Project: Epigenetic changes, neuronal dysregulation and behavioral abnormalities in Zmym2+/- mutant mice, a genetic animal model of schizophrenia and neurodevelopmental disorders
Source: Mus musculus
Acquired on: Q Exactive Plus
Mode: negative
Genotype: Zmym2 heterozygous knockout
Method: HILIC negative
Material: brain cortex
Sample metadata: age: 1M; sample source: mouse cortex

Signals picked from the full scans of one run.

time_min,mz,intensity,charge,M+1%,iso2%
4.34,97.988,4.5e5,-,-,-
4.34,129.019,3.2e5,-,-,-
4.34,390.073,2.0e5,-,-,-
4.35,391.070,7.2e5,1,17,10
4.35,419.064,2.6e5,1,18,-
4.35,169.012,2.0e5,-,-,-
4.35,119.035,1.5e5,-,-,-
4.36,124.999,1.2e6,-,-,-
4.36,124.007,3.2e5,-,-,-
4.36,208.073,1.7e5,-,-,-
4.36,511.329,1.1e5,-,-,-
4.36,123.992,1.0e6,-,-,-
4.36,111.020,5.0e5,-,-,-
4.36,169.963,1.9e5,-,-,-
4.36,174.059,1.2e5,-,-,-
4.38,97.988,4.7e5,-,-,-
4.38,124.007,3.5e5,-,-,-
4.38,156.078,2.4e5,-,-,-
4.38,174.108,2.3e5,-,-,-
4.38,188.971,2.2e5,-,-,-
4.39,232.925,1.2e6,-,-,-
4.39,155.947,8.5e5,1,14,5
4.39,255.108,5.1e5,1,10,-
4.39,119.017,3.0e5,-,-,-
4.39,200.990,2.9e5,-,-,-
4.39,292.892,2.1e5,-,-,-
4.39,208.069,1.1e5,-,-,-
4.39,173.958,9.2e5,-,-,-
4.39,136.937,1.5e5,-,-,-
4.39,234.922,1.4e5,-,-,-
4.39,390.255,1.2e5,-,-,-
4.40,76.970,7.4e5,-,-,-
4.41,142.999,4.5e5,-,-,-
4.41,146.966,8.6e5,-,-,-
4.41,156.944,5.8e5,-,-,-
4.41,176.043,4.5e5,-,-,-
4.41,187.973,3.1e5,-,-,-
4.41,253.021,2.8e5,-,-,-
4.41,246.941,2.5e5,-,-,-
4.41,122.976,2.5e5,-,-,-
4.41,132.086,1.2e5,-,-,-
4.41,174.955,5.8e5,-,-,-
4.41,285.047,3.2e5,-,-,-
4.41,259.013,2.1e5,-,-,-
4.41,136.937,1.4e5,-,-,-
4.42,73.030,2.8e5,-,-,-
4.43,124.999,1.2e6,-,-,-
4.43,129.019,3.4e5,-,-,-
4.43,193.054,2.9e5,-,-,-
4.43,127.001,2.2e5,-,-,-
4.43,174.962,1.2e5,-,-,-
4.44,170.960,1.3e5,-,-,-
4.44,283.069,1.1e6,1,11,2
4.44,233.925,2.1e5,-,-,-
4.44,181.010,1.2e5,-,-,-
4.45,123.992,9.6e5,-,-,-
4.45,129.019,4.3e5,-,-,-
4.46,99.009,3.7e5,1,6,-
4.47,123.992,9.3e5,-,-,-
4.47,76.970,7.4e5,-,-,-
4.48,101.024,4.4e5,-,-,-
4.48,240.112,1.2e5,-,-,-
4.49,324.093,5.1e5,1,10,-
4.49,191.020,2.9e5,-,-,-
4.49,147.030,2.9e5,-,-,-
4.49,73.030,2.5e5,1,6,-
4.49,117.019,1.5e5,-,-,-
4.49,362.078,1.2e5,-,-,-
4.50,99.006,3.6e5,-,-,-
4.50,130.087,2.0e5,-,-,-
4.50,321.119,1.3e5,-,-,-
4.50,76.970,8.7e5,-,-,-
4.51,154.062,4.0e5,-,-,-
4.51,99.008,3.9e5,-,-,-
4.51,295.020,1.7e5,-,-,-
4.51,377.024,2.6e5,1,13,-
4.51,356.045,1.7e5,1,26,-
4.51,123.992,7.5e5,-,-,-
4.51,103.004,5.2e5,-,-,-
4.51,105.019,2.6e5,-,-,-
4.51,436.079,2.3e5,-,-,-
4.51,437.045,2.1e5,1,13,-
4.51,195.125,1.2e5,-,-,-
4.52,99.009,4.5e5,1,6,-
4.52,71.014,4.5e5,-,-,-
4.52,459.027,2.1e5,1,14,-
4.52,569.067,2.1e5,1,19,-
4.52,272.600,1.7e5,-,-,-
4.52,358.016,1.6e5,-,-,-
4.52,196.055,1.4e5,-,-,-
4.52,273.473,1.1e5,-,-,-
4.52,355.042,1.4e6,-,-,-
4.52,363.075,4.2e5,1,14,-
4.52,97.988,3.6e5,-,-,-
4.52,73.030,2.7e5,-,-,-
4.52,110.985,1.2e5,-,-,-
4.54,437.075,8.9e5,1,18,5
4.54,123.992,8.8e5,-,-,-
4.54,73.029,2.7e5,-,-,-
4.55,151.026,1.2e6,-,-,-
